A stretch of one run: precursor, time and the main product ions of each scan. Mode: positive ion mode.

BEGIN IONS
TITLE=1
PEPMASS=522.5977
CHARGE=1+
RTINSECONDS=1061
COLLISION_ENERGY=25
78.0614 2
169.8920 2
184.0745 3
229.8506 2
293.2578 2
320.6980 2
337.0381 2
522.5980 100
END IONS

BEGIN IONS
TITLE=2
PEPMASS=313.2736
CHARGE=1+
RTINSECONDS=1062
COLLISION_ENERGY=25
81.0704 26
83.0861 16
95.0861 38
109.1014 33
123.1170 20
241.1960 18
257.2494 16
271.2274 69
313.2719 100
END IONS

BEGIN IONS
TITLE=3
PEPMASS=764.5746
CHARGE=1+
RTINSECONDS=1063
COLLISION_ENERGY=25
102.1283 100
218.9599 1
316.7573 1
657.9268 1
698.4799 1
END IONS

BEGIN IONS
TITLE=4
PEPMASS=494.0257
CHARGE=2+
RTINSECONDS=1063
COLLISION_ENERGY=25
83.4137 5
83.7585 5
97.4796 19
97.4864 7
141.1025 13
184.1440 6
239.1526 4
260.2610 5
282.3157 95
310.3472 8
327.3730 31
328.3755 6
331.8490 14
353.3713 25
355.1489 5
456.9810 12
472.5049 100
473.0060 30
485.5095 17
494.0245 22
548.6142 6
565.6385 14
660.6744 28
661.6790 7
662.6947 9
687.7215 11
705.7357 52
706.7310 9
END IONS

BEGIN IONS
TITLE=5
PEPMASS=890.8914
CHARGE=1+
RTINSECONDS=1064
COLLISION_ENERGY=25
83.0861 2
98.9824 4
98.9883 5
111.9367 2
181.8354 2
191.9159 2
311.2946 62
346.2037 2
367.0730 2
443.7700 2
524.9603 2
606.6199 28
617.6222 2
890.8904 100
END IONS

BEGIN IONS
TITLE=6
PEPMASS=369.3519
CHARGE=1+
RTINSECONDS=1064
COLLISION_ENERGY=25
81.0707 16
83.0859 14
87.0808 15
95.0858 24
109.1014 18
112.9445 12
135.1174 26
143.9060 12
147.1169 28
161.1326 40
163.1482 17
243.2120 15
334.8954 16
337.0604 16
369.3502 100
END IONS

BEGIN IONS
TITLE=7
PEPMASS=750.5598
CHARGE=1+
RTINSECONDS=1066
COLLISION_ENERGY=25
88.1128 100
164.0441 3
203.2483 3
308.8896 3
365.9121 3
711.6025 3
714.8917 3
END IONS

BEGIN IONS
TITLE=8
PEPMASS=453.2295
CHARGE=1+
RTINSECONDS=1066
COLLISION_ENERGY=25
102.1283 100
130.0350 1
249.2107 1
367.3349 1
402.4020 1
445.4844 1
END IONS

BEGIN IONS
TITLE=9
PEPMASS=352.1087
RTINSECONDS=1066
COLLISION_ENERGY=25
77.2611 1
89.7119 2
97.4787 4
97.4855 6
102.1283 100
131.3271 2
149.8069 1
238.6303 1
END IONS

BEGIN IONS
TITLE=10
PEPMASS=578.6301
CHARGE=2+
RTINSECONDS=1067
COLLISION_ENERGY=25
97.4833 11
134.9254 1
206.3691 2
230.0362 2
548.4815 2
578.6293 100
END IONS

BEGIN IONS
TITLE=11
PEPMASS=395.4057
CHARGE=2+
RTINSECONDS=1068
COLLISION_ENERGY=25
97.4828 11
115.7813 6
227.5699 6
240.6845 7
292.0049 6
337.8485 10
386.8920 100
387.3939 29
395.4067 92
463.8797 7
556.4568 8
676.0696 7
732.7432 9
END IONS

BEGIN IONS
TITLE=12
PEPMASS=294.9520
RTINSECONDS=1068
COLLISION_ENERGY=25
267.2321 21
277.2162 38
281.2425 22
294.9514 100
END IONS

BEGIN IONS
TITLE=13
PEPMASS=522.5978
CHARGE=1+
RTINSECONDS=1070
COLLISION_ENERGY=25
90.7789 2
97.4816 3
100.4685 2
149.7462 2
226.4809 2
439.6850 2
522.5980 100
END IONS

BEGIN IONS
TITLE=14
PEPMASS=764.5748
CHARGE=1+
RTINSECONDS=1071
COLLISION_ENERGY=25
102.1283 100
END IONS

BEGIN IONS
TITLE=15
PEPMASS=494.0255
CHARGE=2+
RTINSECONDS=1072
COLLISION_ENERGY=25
75.0996 6
96.0811 6
97.4821 39
141.1027 12
156.6663 6
172.8172 6
184.1448 7
213.9734 7
227.4333 6
263.4820 7
282.2873 11
282.3158 100
283.3168 8
327.3736 23
331.8516 9
337.8480 6
350.9018 7
353.3727 12
456.9826 17
472.5044 81
473.0048 26
485.5077 17
494.0234 19
511.9180 7
548.6197 9
565.6375 21
640.1282 8
660.6711 16
662.6859 10
705.7340 53
END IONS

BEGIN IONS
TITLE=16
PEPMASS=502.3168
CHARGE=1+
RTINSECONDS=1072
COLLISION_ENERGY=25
88.1127 100
341.2695 11
398.9994 11
404.9350 12
END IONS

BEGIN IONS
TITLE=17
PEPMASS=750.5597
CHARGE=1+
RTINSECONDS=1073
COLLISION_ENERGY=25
88.1128 100
435.2930 3
547.0540 3
575.2742 3
737.5947 4
END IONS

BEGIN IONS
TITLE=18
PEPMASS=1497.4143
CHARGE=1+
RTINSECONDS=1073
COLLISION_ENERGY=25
130.8833 25
146.0628 32
160.9470 35
167.0476 26
210.0966 32
463.3687 33
533.8903 34
759.6965 96
760.6982 100
778.4927 34
792.4385 34
945.2460 35
END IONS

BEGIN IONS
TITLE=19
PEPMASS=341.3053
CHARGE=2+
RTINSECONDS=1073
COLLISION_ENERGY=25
75.4850 39
95.0861 69
97.4815 62
112.6866 39
129.9060 40
145.6069 42
188.3831 42
217.0452 43
299.2593 66
341.3050 100
END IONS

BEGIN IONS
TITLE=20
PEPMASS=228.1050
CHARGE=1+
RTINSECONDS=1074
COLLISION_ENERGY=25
95.0860 3
97.1017 1
106.0657 2
109.1014 3
175.1479 3
186.0579 4
193.1593 2
228.1050 100
END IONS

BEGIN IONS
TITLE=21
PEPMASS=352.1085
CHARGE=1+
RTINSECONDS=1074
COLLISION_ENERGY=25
102.1283 100
222.2641 3
230.0294 4
247.0053 3
322.2664 3
END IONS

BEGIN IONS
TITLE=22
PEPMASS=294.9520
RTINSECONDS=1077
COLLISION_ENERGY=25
81.0705 26
121.1017 21
202.2273 23
217.2591 20
229.9797 23
294.9521 100
END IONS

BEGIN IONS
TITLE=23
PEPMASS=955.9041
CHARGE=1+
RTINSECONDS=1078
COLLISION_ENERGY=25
161.1396 2
279.2408 2
362.2941 2
608.1508 2
806.2310 2
955.9033 100
END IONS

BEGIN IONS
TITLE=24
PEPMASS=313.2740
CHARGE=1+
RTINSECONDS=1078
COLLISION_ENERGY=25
81.0707 28
83.0862 20
95.0864 39
109.1019 27
111.1176 20
123.1171 18
138.1323 15
271.2284 39
313.2723 100
END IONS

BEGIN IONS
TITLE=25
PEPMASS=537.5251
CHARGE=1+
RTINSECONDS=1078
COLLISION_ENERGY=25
85.1019 100
169.9620 21
279.3419 21
294.3339 25
END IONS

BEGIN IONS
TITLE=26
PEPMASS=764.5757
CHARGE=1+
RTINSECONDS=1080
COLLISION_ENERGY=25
102.1283 100
218.2654 1
218.7986 1
438.4202 1
622.0591 1
696.2114 1
749.9689 1
END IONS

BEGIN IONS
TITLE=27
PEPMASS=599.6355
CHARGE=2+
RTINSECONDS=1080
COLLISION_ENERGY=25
97.4845 2
102.0309 1
130.9571 1
149.9741 1
157.0184 1
287.1573 1
338.8415 3
348.2789 1
446.0553 1
522.5981 3
548.6143 2
549.6252 1
586.1415 1
599.6351 100
762.9088 1
END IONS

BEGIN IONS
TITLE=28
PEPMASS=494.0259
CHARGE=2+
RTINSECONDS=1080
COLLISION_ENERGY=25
96.1176 7
97.4801 50
97.4868 16
100.5299 7
103.2249 7
137.7699 7
141.1027 9
155.6577 7
184.1440 11
229.9729 9
254.3322 8
282.3160 100
283.3220 9
327.3730 27
353.3705 11
456.9789 16
457.4834 10
472.4402 12
472.5025 86
473.0062 19
485.5032 10
565.6351 12
588.8321 8
660.6733 22
662.6899 14
697.5875 9
705.7336 47
706.7380 14
END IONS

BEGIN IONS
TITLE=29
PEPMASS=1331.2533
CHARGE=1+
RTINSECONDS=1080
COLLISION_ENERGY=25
81.0705 94
95.0860 100
248.7236 66
397.2539 66
702.5704 66
END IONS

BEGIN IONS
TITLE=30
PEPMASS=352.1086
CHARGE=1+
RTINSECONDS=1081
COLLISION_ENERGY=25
102.1283 100
131.0088 4
336.2271 4
END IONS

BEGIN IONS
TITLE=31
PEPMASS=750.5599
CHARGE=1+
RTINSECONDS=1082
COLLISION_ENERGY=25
88.1128 100
142.9916 3
553.2587 3
562.6770 3
578.1483 3
END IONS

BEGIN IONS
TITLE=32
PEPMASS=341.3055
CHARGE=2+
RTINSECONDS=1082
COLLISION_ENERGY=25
77.1870 14
79.9860 15
95.0862 32
97.4842 100
101.0913 15
161.4796 14
229.9491 16
283.0894 16
299.2591 34
341.3060 37
END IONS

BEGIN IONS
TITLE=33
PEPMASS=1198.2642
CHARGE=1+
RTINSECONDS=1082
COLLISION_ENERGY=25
75.9196 3
162.1417 3
165.9973 3
195.0898 2
217.1774 3
397.7284 3
548.5291 6
548.6134 100
563.2937 3
738.1473 3
1006.6010 3
1180.2501 26
1198.2635 19
END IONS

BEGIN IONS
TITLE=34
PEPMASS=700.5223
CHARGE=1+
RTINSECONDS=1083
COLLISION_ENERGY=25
154.9714 2
212.1773 2
392.4135 2
506.4262 2
700.5226 100
END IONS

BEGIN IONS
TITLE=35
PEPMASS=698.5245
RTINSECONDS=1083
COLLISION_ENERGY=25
95.1309 2
300.0312 2
698.5242 100
END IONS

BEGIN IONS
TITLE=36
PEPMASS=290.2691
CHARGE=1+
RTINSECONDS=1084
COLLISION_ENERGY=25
122.0814 6
222.0492 4
242.2480 13
290.2673 100
END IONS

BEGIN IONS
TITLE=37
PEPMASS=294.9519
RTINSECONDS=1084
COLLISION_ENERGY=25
185.2123 19
192.2294 19
200.8049 21
294.9507 100
END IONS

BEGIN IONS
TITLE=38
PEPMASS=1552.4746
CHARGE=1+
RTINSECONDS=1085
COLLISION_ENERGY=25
97.4800 26
97.4855 18
107.3279 9
115.7360 11
132.9703 11
134.4746 10
141.5085 10
202.2451 10
419.3865 36
787.7319 95
788.7342 100
794.4908 11
797.7457 12
1001.3557 13
1133.6000 12
1138.4950 13
1347.8219 14
1538.4453 12
END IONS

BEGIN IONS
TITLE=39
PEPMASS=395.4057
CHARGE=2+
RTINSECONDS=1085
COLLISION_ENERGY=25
85.1039 7
97.4830 10
97.6130 8
157.8450 9
180.4004 10
337.8510 17
386.8911 87
387.3929 27
395.4062 100
522.5953 9
600.5869 10
777.5014 9
END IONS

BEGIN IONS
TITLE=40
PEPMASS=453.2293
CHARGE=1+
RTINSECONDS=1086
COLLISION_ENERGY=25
94.0972 2
100.8762 1
102.1283 100
130.8691 2
350.8298 2
441.6938 1
END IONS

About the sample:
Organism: Homo sapiens
MS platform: Thermo Q Exactive Orbitrap
Medium: DMEM with 10% fetal bovine serum
Genotype: STBD1 knockdown (shSTBD1)
Strain: RCC4
Method: positive ion mode
Material: renal cancer cells
Extract: methanol-chloroform lipid extraction
Dataset: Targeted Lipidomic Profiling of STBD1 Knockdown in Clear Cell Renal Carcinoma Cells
